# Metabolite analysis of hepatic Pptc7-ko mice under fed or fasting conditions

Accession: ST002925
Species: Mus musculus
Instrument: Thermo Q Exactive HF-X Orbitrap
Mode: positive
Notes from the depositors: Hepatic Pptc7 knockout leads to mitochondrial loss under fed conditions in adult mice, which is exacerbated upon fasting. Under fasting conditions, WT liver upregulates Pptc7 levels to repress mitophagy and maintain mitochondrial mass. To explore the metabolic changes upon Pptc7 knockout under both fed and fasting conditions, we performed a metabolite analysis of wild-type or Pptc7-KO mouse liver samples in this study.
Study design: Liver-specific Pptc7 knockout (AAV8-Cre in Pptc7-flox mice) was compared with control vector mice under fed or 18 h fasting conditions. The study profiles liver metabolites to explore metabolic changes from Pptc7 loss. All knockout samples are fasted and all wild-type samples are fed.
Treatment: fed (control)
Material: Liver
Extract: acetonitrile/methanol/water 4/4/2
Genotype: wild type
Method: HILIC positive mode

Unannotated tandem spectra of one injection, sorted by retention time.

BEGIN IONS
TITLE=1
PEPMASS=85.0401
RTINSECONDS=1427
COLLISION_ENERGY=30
56.0501 1
57.0341 2
57.0535 2
67.0547 1
68.0249 1
85.0401 100
END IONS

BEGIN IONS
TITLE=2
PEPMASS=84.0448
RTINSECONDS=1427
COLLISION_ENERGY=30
56.0502 29
84.0449 100
END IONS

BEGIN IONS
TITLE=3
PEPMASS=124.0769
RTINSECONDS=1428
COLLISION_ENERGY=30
52.9666 12
60.9093 14
78.9447 15
82.0530 31
83.0563 46
83.0608 100
END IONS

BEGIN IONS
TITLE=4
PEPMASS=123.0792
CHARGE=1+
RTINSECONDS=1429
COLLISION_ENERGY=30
82.0530 100
END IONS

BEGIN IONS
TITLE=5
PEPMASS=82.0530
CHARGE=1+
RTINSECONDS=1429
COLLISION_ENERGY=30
54.0344 45
55.0378 100
67.0295 25
70.9484 16
82.0530 91
END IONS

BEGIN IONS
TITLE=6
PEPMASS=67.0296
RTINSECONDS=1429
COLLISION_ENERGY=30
65.0392 1
67.0297 100
END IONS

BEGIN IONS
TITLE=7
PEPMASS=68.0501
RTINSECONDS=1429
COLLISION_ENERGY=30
67.0297 1
68.0267 8
68.0330 37
68.0501 100
END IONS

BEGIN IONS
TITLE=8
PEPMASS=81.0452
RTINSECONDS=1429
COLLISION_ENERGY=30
54.0345 100
79.0547 4
81.0452 32
END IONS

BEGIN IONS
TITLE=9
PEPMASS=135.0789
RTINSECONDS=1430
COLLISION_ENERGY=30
84.0323 8
93.0451 100
94.0529 84
107.0859 4
108.0433 5
135.0792 52
END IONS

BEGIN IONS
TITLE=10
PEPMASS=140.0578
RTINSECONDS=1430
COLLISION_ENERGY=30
57.0453 4
58.0294 100
69.9929 8
81.0214 42
98.0714 4
99.0319 6
99.0556 27
122.0474 5
122.0712 3
140.0578 76
END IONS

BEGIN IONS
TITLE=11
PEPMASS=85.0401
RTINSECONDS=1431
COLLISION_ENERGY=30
57.0341 2
57.0535 2
67.0548 1
68.0248 1
85.0401 100
END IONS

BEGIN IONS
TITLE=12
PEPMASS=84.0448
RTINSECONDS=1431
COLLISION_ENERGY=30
53.0029 1
56.0502 32
84.0449 100
END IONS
